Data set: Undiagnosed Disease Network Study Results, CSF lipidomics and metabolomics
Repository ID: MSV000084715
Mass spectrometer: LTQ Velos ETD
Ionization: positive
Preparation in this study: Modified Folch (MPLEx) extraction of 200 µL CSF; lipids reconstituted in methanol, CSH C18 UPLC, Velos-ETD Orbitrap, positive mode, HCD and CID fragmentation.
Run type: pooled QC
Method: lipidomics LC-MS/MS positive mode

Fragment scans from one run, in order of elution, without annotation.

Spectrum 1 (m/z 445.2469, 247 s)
peak_list <- data.frame(mz = c(385.088, 387.207, 409.246, 427.303, 428.379, 429.225, 436.838),
  ab = c(52, 54, 32, 469, 999, 282, 37))

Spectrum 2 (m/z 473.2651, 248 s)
peak_list <- data.frame(mz = c(299.157, 329.239, 372.344, 409.189, 410.213, 412.903, 415.252, 417.380, 425.469, 437.323, 441.242, 455.408, 456.360, 461.989, 464.859, 467.427),
  ab = c(31, 36, 61, 89, 43, 81, 70, 63, 446, 56, 35, 140, 79, 43, 48, 999))

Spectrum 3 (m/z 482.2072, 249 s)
peak_list <- data.frame(mz = c(440.127, 464.272, 465.171),
  ab = c(77, 104, 999))

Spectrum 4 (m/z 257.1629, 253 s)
peak_list <- data.frame(mz = c(115.129, 116.051, 129.129, 133.097, 141.176, 152.863, 159.146, 169.052, 183.036, 187.139, 195.064, 197.055, 201.044, 207.216, 211.175, 213.122, 215.062, 221.182, 225.100, 229.219, 239.149, 240.201),
  ab = c(151, 58, 45, 68, 70, 48, 959, 66, 83, 52, 64, 144, 98, 154, 139, 45, 209, 77, 296, 179, 999, 142))

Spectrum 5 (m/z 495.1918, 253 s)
peak_list <- data.frame(mz = c(369.173, 439.113),
  ab = c(141, 999))

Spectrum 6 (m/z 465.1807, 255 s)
peak_list <- data.frame(mz = c(331.233, 387.212, 409.125, 433.159),
  ab = c(41, 619, 556, 999))

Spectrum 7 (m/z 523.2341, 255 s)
peak_list <- data.frame(mz = c(335.183, 439.861, 463.256, 464.109, 465.118, 466.049, 505.503),
  ab = c(45, 31, 53, 37, 999, 46, 36))

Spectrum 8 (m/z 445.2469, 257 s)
peak_list <- data.frame(mz = c(221.012, 305.271, 312.153, 315.135, 353.333, 369.276, 371.373, 385.257, 386.105, 387.234, 389.263, 399.273, 401.084, 403.119, 409.494, 413.357, 415.174, 417.105, 427.215, 428.227, 429.072, 436.820),
  ab = c(104, 101, 85, 85, 87, 96, 95, 191, 108, 171, 104, 112, 82, 152, 117, 123, 154, 137, 799, 378, 999, 95))

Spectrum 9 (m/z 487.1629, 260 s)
peak_list <- data.frame(mz = c(415.333, 431.295, 440.008, 469.333, 482.078),
  ab = c(184, 187, 999, 270, 713))

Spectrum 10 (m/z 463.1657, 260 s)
peak_list <- data.frame(mz = c(275.009, 351.040, 407.103, 463.166),
  ab = c(102, 179, 999, 297))

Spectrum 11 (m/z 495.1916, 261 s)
peak_list <- data.frame(mz = c(369.175, 439.117),
  ab = c(128, 999))

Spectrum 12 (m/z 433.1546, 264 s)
peak_list <- data.frame(mz = c(147.032, 321.052, 347.108, 377.056),
  ab = c(31, 245, 56, 999))

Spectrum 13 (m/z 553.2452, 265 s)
peak_list <- data.frame(mz = c(465.134, 466.149, 493.327, 495.180, 535.360, 543.767, 544.649),
  ab = c(158, 114, 48, 999, 56, 43, 177))

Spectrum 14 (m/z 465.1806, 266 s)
peak_list <- data.frame(mz = c(331.223, 377.080, 387.158, 409.101, 433.088, 433.704),
  ab = c(39, 30, 640, 248, 999, 34))

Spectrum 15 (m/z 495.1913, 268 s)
peak_list <- data.frame(mz = c(369.201, 439.138),
  ab = c(132, 999))

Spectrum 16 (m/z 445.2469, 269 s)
peak_list <- data.frame(mz = c(155.051, 197.199, 220.996, 223.253, 237.175, 276.334, 287.326, 325.231, 333.411, 335.276, 357.187, 363.057, 385.228, 387.382, 388.995, 401.165, 404.308, 410.481, 427.239, 428.360, 429.166, 436.785),
  ab = c(59, 58, 69, 54, 62, 119, 65, 96, 71, 59, 117, 87, 118, 409, 144, 80, 80, 90, 999, 376, 956, 330))

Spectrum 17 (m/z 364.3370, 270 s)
peak_list <- data.frame(mz = c(133.085, 134.091, 163.117, 164.102, 164.124, 191.112, 192.097, 192.119, 205.106, 206.112, 207.118, 224.145, 303.310, 304.316, 332.311, 345.322, 346.329, 364.338),
  ab = c(43, 58, 214, 36, 659, 57, 67, 81, 505, 999, 250, 587, 234, 654, 41, 41, 44, 32))

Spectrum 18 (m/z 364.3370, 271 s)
peak_list <- data.frame(mz = c(205.145, 206.143, 223.200, 224.138, 225.130, 303.330, 304.338, 330.368, 331.330, 332.316, 344.315, 345.360, 346.352),
  ab = c(59, 99, 51, 966, 53, 113, 250, 43, 458, 999, 39, 182, 183))

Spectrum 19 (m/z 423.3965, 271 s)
peak_list <- data.frame(mz = c(123.048, 305.135, 307.149, 322.251, 323.351, 335.215, 345.311, 349.160, 359.304, 361.220, 363.269, 364.335, 365.182, 367.013, 377.272, 379.149, 391.364, 393.314, 395.239, 405.243, 406.362, 415.128),
  ab = c(86, 63, 64, 56, 67, 179, 58, 89, 61, 69, 222, 103, 296, 428, 167, 70, 86, 75, 68, 999, 159, 126))

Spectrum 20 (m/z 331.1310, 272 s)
peak_list <- data.frame(mz = c(83.077, 101.040, 175.007, 180.988, 227.009, 231.042, 275.028, 303.285, 313.172),
  ab = c(108, 42, 679, 62, 100, 409, 999, 101, 100))

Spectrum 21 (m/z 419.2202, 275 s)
peak_list <- data.frame(mz = c(189.032, 245.094, 301.157),
  ab = c(225, 999, 202))

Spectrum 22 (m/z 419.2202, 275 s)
peak_list <- data.frame(mz = c(209.135, 245.062, 301.111, 363.101, 401.249),
  ab = c(31, 358, 999, 114, 37))

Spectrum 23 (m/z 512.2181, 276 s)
peak_list <- data.frame(mz = c(327.296, 341.310, 367.778, 416.299, 425.312, 434.242, 450.201, 451.200, 452.155, 453.316, 454.151, 465.046, 467.110, 470.335, 476.224, 477.357, 492.243, 493.584, 494.352, 495.259, 503.193, 506.486),
  ab = c(64, 80, 38, 39, 40, 53, 82, 53, 74, 35, 41, 40, 54, 35, 90, 85, 38, 62, 243, 999, 104, 39))

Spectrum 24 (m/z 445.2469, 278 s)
peak_list <- data.frame(mz = c(97.068, 139.064, 145.033, 248.202, 281.236, 283.021, 295.269, 313.063, 356.957, 368.999, 385.360, 386.304, 386.975, 389.159, 391.240, 407.193, 409.281, 413.181, 427.351, 428.479, 429.242, 437.684),
  ab = c(359, 323, 127, 219, 531, 377, 149, 361, 144, 575, 421, 142, 507, 360, 458, 137, 159, 306, 999, 123, 394, 368))

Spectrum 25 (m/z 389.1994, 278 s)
peak_list <- data.frame(mz = c(175.016, 277.074, 331.130, 332.135, 333.137, 389.199),
  ab = c(30, 43, 30, 302, 999, 281))

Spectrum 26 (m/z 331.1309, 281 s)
peak_list <- data.frame(mz = c(83.067, 101.091, 174.953, 181.069, 227.065, 231.013, 275.033, 313.156, 331.132),
  ab = c(106, 39, 665, 98, 107, 457, 999, 142, 629))

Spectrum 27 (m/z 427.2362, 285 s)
peak_list <- data.frame(mz = c(129.041, 185.144, 203.056, 255.108, 267.164, 269.156, 287.266, 295.129, 297.190, 315.202, 333.985, 334.759, 339.324, 365.242, 367.092, 369.115, 381.302, 383.200, 391.168, 395.217, 409.182, 410.332),
  ab = c(90, 327, 170, 90, 172, 469, 101, 133, 231, 889, 307, 117, 126, 113, 443, 155, 162, 95, 88, 96, 999, 734))

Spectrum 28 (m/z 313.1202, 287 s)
peak_list <- data.frame(mz = c(83.095, 174.975, 227.097, 253.092, 257.038, 267.253, 271.226, 283.188, 295.203),
  ab = c(547, 246, 76, 34, 999, 30, 31, 39, 165))

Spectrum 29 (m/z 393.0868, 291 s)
peak_list <- data.frame(mz = c(337.033, 375.282),
  ab = c(999, 50))

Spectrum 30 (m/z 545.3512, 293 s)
peak_list <- data.frame(mz = c(338.806, 357.211, 373.334, 392.796, 413.227, 415.300, 450.327, 457.273, 474.879, 478.384, 482.543, 485.182, 486.260, 487.308, 488.148, 489.225, 503.123, 509.289, 513.252, 526.437, 527.285, 528.165),
  ab = c(114, 161, 168, 126, 121, 122, 138, 118, 145, 646, 190, 999, 270, 822, 490, 385, 228, 179, 183, 299, 819, 276))
